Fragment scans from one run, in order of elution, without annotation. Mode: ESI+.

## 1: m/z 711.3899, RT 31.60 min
653.448|100 / 693.566|50 / 651.162|38 / 626.136|29 / 613.401|28 / 591.511|21 / 692.879|21 / 667.649|20 / 681.691|18 / 676.355|16 / 652.358|15 / 565.548|15 / 648.407|14 / 573.231|13 / 655.229|13 / 672.020|12 / 527.363|12 / 557.434|12 / 577.344|11 / 675.138|11 / 519.463|11 / 584.013|10 / 523.566|10 / 586.582|10 / 184.084|10 / 666.738|10 / 638.324|9 / 618.936|9

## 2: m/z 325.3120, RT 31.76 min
307.202|100 / 257.260|46 / 265.091|24 / 267.201|13 / 265.955|13 / 235.286|12 / 123.125|9 / 279.305|9 / 125.036|8 / 289.332|8 / 205.035|7 / 233.197|7 / 212.975|6 / 165.212|6 / 255.254|6 / 280.920|5 / 283.196|5 / 171.138|5 / 251.170|5 / 237.174|5 / 191.123|5 / 239.201|5 / 198.228|4 / 284.045|4 / 308.217|4 / 297.357|4 / 153.085|4 / 183.139|4

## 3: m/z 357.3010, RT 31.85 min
245.155|100 / 339.299|31 / 115.045|28 / 340.256|13 / 132.946|12 / 269.211|12 / 227.152|11 / 267.044|9 / 265.274|9 / 231.217|8 / 297.140|7 / 283.309|6 / 301.323|6 / 209.127|5 / 300.101|4 / 273.193|4 / 313.245|4 / 251.230|3 / 329.317|3 / 268.093|3 / 165.130|3 / 271.085|3 / 215.196|3 / 341.078|3 / 246.013|3 / 314.247|2

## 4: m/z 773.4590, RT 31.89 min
184.085|100 / 755.582|77 / 714.588|76 / 688.541|48 / 713.297|41 / 725.505|38 / 566.606|27 / 675.434|25 / 717.398|23 / 305.156|20 / 590.303|19 / 737.574|19 / 757.031|18 / 439.354|17 / 639.434|17 / 691.613|17 / 537.959|16 / 649.637|16 / 478.568|15 / 453.370|15 / 444.436|14 / 505.495|14 / 741.602|13 / 715.322|13 / 284.299|13 / 311.091|11 / 589.579|10 / 488.534|10

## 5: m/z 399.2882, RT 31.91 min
299.131|100 / 255.239|18 / 381.239|14 / 199.052|13 / 339.224|5 / 273.239|3 / 296.355|2

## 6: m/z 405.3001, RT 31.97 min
247.095|100 / 289.149|68 / 261.103|60 / 275.194|47 / 141.054|44 / 148.961|33 / 127.094|27 / 99.137|26 / 307.185|26 / 113.122|25 / 387.275|24 / 265.118|21 / 293.160|19 / 279.158|16 / 345.050|9 / 369.291|7 / 233.089|5 / 288.101|4 / 303.167|4 / 195.101|3 / 347.169|3 / 396.733|3 / 388.377|3 / 260.275|3 / 329.251|2 / 360.286|2 / 359.189|2

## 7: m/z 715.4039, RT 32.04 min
659.366|100 / 603.322|11 / 660.445|2

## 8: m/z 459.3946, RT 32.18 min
403.221|100 / 441.310|50 / 442.361|46 / 401.016|24 / 385.171|22 / 307.224|21 / 340.323|17 / 149.060|14 / 339.311|12 / 374.815|11 / 451.172|11 / 415.363|10 / 414.417|9 / 235.221|8 / 373.890|8 / 399.138|8 / 413.370|8 / 417.269|8 / 289.092|8 / 269.091|8 / 443.281|7 / 347.315|7 / 369.672|7 / 429.230|6 / 302.298|6 / 424.165|5 / 388.193|5 / 205.118|5

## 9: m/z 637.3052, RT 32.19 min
581.242|100 / 525.179|38 / 393.086|16 / 637.302|14 / 184.073|9 / 337.023|6 / 469.116|5

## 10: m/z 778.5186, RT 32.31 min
184.073|100 / 152.006|50 / 370.173|40 / 342.142|37 / 219.174|33 / 560.306|26 / 241.155|16 / 213.126|14 / 185.076|7 / 588.342|6 / 191.142|5 / 108.022|4 / 617.554|4 / 161.060|3 / 688.413|3 / 209.796|3 / 332.917|3 / 470.675|3 / 397.823|3 / 126.131|3 / 263.889|3 / 123.944|3

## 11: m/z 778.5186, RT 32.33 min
560.211|100 / 588.390|37 / 342.198|20 / 370.244|13 / 184.026|12 / 760.581|7 / 593.569|7 / 703.957|7 / 719.607|6 / 680.562|5 / 718.596|4 / 761.494|4 / 494.173|3 / 735.432|3 / 642.552|3 / 610.370|3 / 600.634|3 / 637.744|3 / 722.149|3 / 720.691|3 / 589.400|3 / 185.156|3 / 619.651|3 / 712.224|3 / 297.276|3 / 400.317|2 / 707.735|2 / 769.546|2

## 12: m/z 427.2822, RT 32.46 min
269.129|100 / 427.284|83 / 287.136|23 / 129.026|14 / 409.248|7 / 110.984|4 / 410.347|3 / 251.207|2 / 367.186|2

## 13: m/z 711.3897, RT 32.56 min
653.419|100 / 693.478|89 / 694.740|47 / 591.609|31 / 565.323|25 / 613.704|23 / 652.480|22 / 523.660|20 / 681.379|15 / 667.344|15 / 692.218|14 / 650.968|14 / 665.588|14 / 637.312|12 / 625.667|12 / 655.663|12 / 624.653|12 / 538.484|12 / 635.439|11 / 387.112|11 / 651.575|11 / 654.454|11 / 448.282|10 / 429.738|10 / 608.602|9 / 199.197|9 / 488.536|9 / 676.236|9

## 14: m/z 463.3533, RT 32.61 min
445.347|100 / 446.254|79 / 403.161|28 / 407.261|24 / 419.247|22 / 378.162|17 / 427.289|14 / 405.120|11 / 425.227|9 / 406.145|8 / 400.100|6 / 251.193|6 / 305.172|6 / 431.176|6 / 351.900|6 / 371.025|6 / 363.055|5 / 379.146|5 / 446.919|4 / 421.725|4 / 350.982|4 / 383.082|4 / 318.211|4 / 352.837|4 / 391.247|3 / 280.997|3 / 418.144|3 / 217.047|3

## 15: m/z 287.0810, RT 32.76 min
176.982|100 / 269.242|13 / 224.984|6 / 227.079|4 / 270.269|4 / 241.180|2 / 123.008|2

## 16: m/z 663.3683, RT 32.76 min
605.313|100 / 495.265|44 / 551.328|24 / 184.073|13 / 439.204|13 / 527.300|13 / 399.149|6 / 607.393|6 / 464.511|5 / 474.334|5 / 376.146|5 / 219.989|5 / 96.996|4 / 349.168|4 / 255.013|4 / 180.197|4 / 91.951|4

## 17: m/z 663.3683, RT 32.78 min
605.350|100 / 607.441|82 / 645.302|10 / 603.408|9 / 551.378|7 / 578.274|7 / 527.447|6 / 655.117|4 / 646.267|3 / 627.187|3 / 533.463|3 / 565.317|3 / 469.668|3 / 604.443|2 / 619.366|2

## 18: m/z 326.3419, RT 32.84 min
326.341|100 / 266.988|11 / 266.005|5 / 224.978|2 / 233.036|1 / 164.920|1

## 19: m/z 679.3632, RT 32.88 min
662.475|100 / 661.446|94 / 621.416|66 / 660.768|23 / 184.034|20 / 594.177|19 / 616.015|13 / 618.872|13 / 619.681|13 / 635.209|10 / 605.412|10 / 578.850|9 / 392.805|8 / 647.775|8 / 533.521|7 / 623.433|7 / 561.547|6 / 617.762|6 / 423.356|6 / 651.897|5 / 419.090|5 / 649.311|5 / 410.103|5 / 421.279|5 / 591.788|5 / 575.643|5 / 354.283|4 / 608.893|4

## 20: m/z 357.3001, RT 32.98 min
245.122|100 / 339.327|26 / 115.041|26 / 227.185|17 / 133.000|13 / 247.189|8 / 269.066|6 / 340.130|5 / 321.151|5 / 301.054|5 / 113.130|5 / 211.169|4 / 314.132|3 / 241.183|3 / 297.198|3 / 298.158|3 / 233.170|3 / 348.288|3 / 270.107|3 / 266.997|2 / 207.095|2 / 272.977|2 / 205.105|2 / 291.041|2

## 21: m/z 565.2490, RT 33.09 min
509.173|100 / 335.140|14 / 271.131|10 / 453.096|8 / 279.061|5 / 215.149|4 / 509.908|3 / 241.109|3 / 547.365|3

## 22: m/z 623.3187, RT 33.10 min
567.310|100 / 511.254|30 / 566.356|27 / 510.240|18 / 434.180|17 / 435.184|17 / 336.169|10 / 337.243|9 / 272.169|8 / 433.147|6 / 273.170|6 / 335.159|5 / 271.172|5 / 242.172|4 / 241.155|4 / 243.191|4 / 454.186|4 / 455.190|3 / 279.086|3 / 280.084|3 / 281.150|3 / 216.118|3

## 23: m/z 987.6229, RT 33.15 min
987.634|100 / 643.356|77 / 867.387|40 / 969.846|39 / 833.669|39 / 743.504|38 / 968.603|28 / 900.812|25 / 928.421|23 / 892.482|21 / 820.639|20 / 726.691|19 / 804.350|18 / 671.545|18 / 617.363|18 / 723.640|17 / 351.783|16 / 842.464|14 / 279.283|14 / 685.383|13 / 729.796|13 / 869.602|12 / 369.122|11 / 510.117|11 / 684.319|10 / 634.696|9 / 591.487|9 / 607.610|9

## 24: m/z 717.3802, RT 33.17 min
377.350|100 / 644.622|86 / 700.554|84 / 714.127|74 / 658.882|60 / 545.363|57 / 365.435|53 / 660.429|52 / 645.271|52 / 375.071|51 / 699.463|49 / 174.912|48 / 698.253|47 / 707.792|46 / 482.349|43 / 453.016|42 / 673.930|41 / 630.517|40 / 689.481|37 / 659.544|32 / 654.458|30 / 513.103|30 / 370.249|28 / 677.315|21 / 530.472|20 / 369.218|19 / 582.567|14

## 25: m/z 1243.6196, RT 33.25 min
622.429|100 / 621.483|62 / 623.217|49 / 566.134|16 / 1202.521|15 / 1224.942|13 / 567.162|9 / 1122.002|7 / 624.150|6 / 510.294|5 / 1146.704|3 / 668.004|3 / 1037.422|3 / 258.781|2 / 1145.733|2

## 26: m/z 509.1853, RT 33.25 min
453.113|100 / 223.012|12 / 279.095|8 / 397.098|5 / 453.777|3

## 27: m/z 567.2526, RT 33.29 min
511.157|100 / 510.189|31 / 567.250|22 / 337.183|11 / 336.158|11 / 335.201|8 / 273.157|8 / 272.207|6 / 271.176|4 / 509.294|4 / 280.059|3 / 455.120|3 / 242.182|3 / 279.099|3 / 377.093|3 / 378.097|3 / 215.108|3 / 216.127|2 / 281.132|2 / 454.237|2 / 241.207|2

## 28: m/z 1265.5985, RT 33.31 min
644.312|100 / 643.351|57 / 645.330|55 / 646.332|2

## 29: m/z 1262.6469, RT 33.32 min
951.686|100 / 950.993|23 / 1023.629|14 / 1244.523|5 / 1221.230|5 / 705.114|4 / 975.623|3 / 1057.555|3

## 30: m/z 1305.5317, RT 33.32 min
685.230|100 / 684.233|26 / 683.231|15 / 669.200|4 / 1305.536|2

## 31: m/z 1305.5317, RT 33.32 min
685.266|100 / 684.299|27 / 683.265|15 / 669.298|3 / 1037.607|3

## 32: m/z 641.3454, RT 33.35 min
624.455|100 / 585.303|78 / 623.588|72 / 393.350|64 / 451.449|62 / 637.131|56 / 395.474|41 / 598.306|40 / 583.286|40 / 552.722|36 / 133.171|34 / 161.155|21 / 412.012|19 / 467.376|15 / 537.359|12 / 543.406|11 / 424.208|10

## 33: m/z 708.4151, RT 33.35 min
184.073|100 / 621.306|20 / 509.183|11 / 185.077|11 / 565.248|11 / 453.110|10 / 650.250|6 / 94.947|6 / 108.966|6 / 347.262|6 / 106.906|6 / 706.415|6 / 335.180|6 / 468.416|5 / 518.711|5 / 528.299|5 / 310.317|5 / 97.907|5 / 489.481|5 / 481.117|5 / 126.123|4

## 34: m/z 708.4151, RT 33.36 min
661.506|100 / 689.993|90 / 621.393|45 / 222.158|34 / 690.599|34 / 184.049|32 / 481.449|21 / 393.482|18 / 307.101|15 / 585.722|15 / 555.914|14 / 691.213|13 / 211.021|12 / 666.379|11

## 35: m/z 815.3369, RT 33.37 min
797.409|100 / 728.621|100 / 630.524|91 / 731.294|73 / 292.973|30 / 770.292|26

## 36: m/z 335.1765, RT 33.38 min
279.197|100 / 271.183|67 / 243.227|65 / 223.001|23 / 277.148|13 / 213.172|9 / 305.167|8 / 281.198|6 / 215.094|5 / 205.173|4 / 261.150|4 / 283.213|3 / 241.134|3 / 239.209|2 / 269.202|2 / 231.161|2

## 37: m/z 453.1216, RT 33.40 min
397.051|100 / 223.006|22 / 279.067|7 / 241.010|2

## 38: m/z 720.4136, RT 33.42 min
100.112|100 / 184.073|53 / 621.310|5

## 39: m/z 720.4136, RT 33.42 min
703.685|100 / 621.531|90 / 514.915|80 / 661.719|42 / 660.328|37 / 529.963|25 / 537.564|22 / 597.642|20 / 630.109|20 / 260.991|17 / 149.072|15 / 497.203|13 / 516.116|10 / 513.056|9 / 484.411|8

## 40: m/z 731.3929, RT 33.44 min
726.303|100 / 618.290|87 / 286.282|81 / 502.450|77 / 674.163|76 / 607.608|67 / 675.375|61 / 606.648|59 / 667.334|57 / 638.073|47 / 673.466|46 / 463.187|40 / 153.954|28 / 689.488|25 / 714.545|22 / 281.959|16

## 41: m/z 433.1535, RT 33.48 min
377.113|100 / 320.981|25 / 245.007|14 / 279.141|14 / 223.064|10 / 335.216|5 / 261.285|2 / 253.215|2 / 216.222|2 / 147.117|2

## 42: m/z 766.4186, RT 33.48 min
128.107|100 / 184.073|64 / 146.117|56 / 668.470|19 / 509.170|6 / 328.175|4 / 684.223|3 / 327.181|3 / 534.243|3 / 716.607|2 / 238.271|2 / 470.183|2 / 649.849|2 / 291.146|2 / 149.939|2 / 551.308|2

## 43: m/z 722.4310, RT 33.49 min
496.398|100 / 667.443|56 / 705.554|52 / 517.035|47 / 704.926|42 / 621.352|22 / 584.484|21 / 622.984|18 / 717.220|17 / 701.036|17 / 478.709|16 / 678.514|16 / 399.133|16 / 625.321|15 / 716.064|15 / 468.394|13 / 535.295|12 / 184.039|12 / 550.245|11 / 643.581|11 / 659.374|10 / 504.210|10 / 598.858|8 / 256.172|6

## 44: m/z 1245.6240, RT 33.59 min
1201.882|100 / 1228.453|83 / 1227.720|69 / 823.022|61 / 1059.069|49 / 625.027|41 / 1141.298|39 / 1221.349|30 / 1013.697|25 / 1026.207|23 / 529.951|21 / 1095.220|20 / 589.119|14

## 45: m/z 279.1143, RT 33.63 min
223.137|100 / 215.092|38 / 167.084|26 / 159.175|22 / 205.246|10 / 227.117|10 / 148.968|7

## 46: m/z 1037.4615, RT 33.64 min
797.546|100 / 952.151|87 / 683.364|86 / 983.555|71 / 951.306|55 / 716.474|54 / 993.045|52 / 995.863|50 / 972.993|49 / 965.030|44 / 961.307|41 / 389.075|40 / 1000.392|40 / 795.432|39 / 1033.232|38 / 1019.756|36 / 1026.879|35 / 630.752|34 / 643.274|34 / 417.275|32 / 1001.716|32 / 694.923|31 / 974.666|31 / 735.280|30 / 978.836|30 / 814.979|29 / 903.946|28 / 924.511|27

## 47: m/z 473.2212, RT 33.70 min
361.192|100 / 417.255|78 / 417.158|56 / 473.221|41 / 361.093|10 / 147.020|8 / 165.031|7 / 305.130|5 / 229.002|4 / 305.033|3 / 117.010|3 / 210.991|3

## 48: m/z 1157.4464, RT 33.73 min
685.231|100 / 1101.383|27 / 684.233|16 / 683.230|10 / 481.079|8

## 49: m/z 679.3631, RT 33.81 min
661.590|100 / 616.421|71 / 660.655|69 / 644.480|45 / 652.549|41 / 662.503|41 / 621.441|33 / 634.485|30 / 510.594|30 / 419.309|26 / 341.109|24 / 373.407|23 / 533.193|22 / 448.185|22 / 666.511|20 / 323.146|19 / 217.158|17 / 535.522|15 / 335.227|13 / 185.170|7 / 607.093|5

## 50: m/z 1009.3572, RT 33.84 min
953.384|100 / 952.516|31 / 897.312|22 / 896.349|5 / 951.607|3

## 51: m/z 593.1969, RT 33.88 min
537.133|100 / 479.080|18 / 285.006|12 / 373.110|7 / 497.091|3 / 138.993|2

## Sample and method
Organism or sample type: Homo sapiens
Instrument: LTQ Orbitrap Velos
Sample: method: lipidomics LC-MS/MS, positive mode, C18 column, LTQ Orbitrap Velos; material: cultured lung cells, lipid extract; time: 24 h; treatment: pandemic H1N1 influenza virus (Cal04); extract: MPLEx chloroform/methanol, organic phase (lipids); strain: Calu-3
Project: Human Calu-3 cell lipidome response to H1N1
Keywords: omics, lipidomics, H7N9
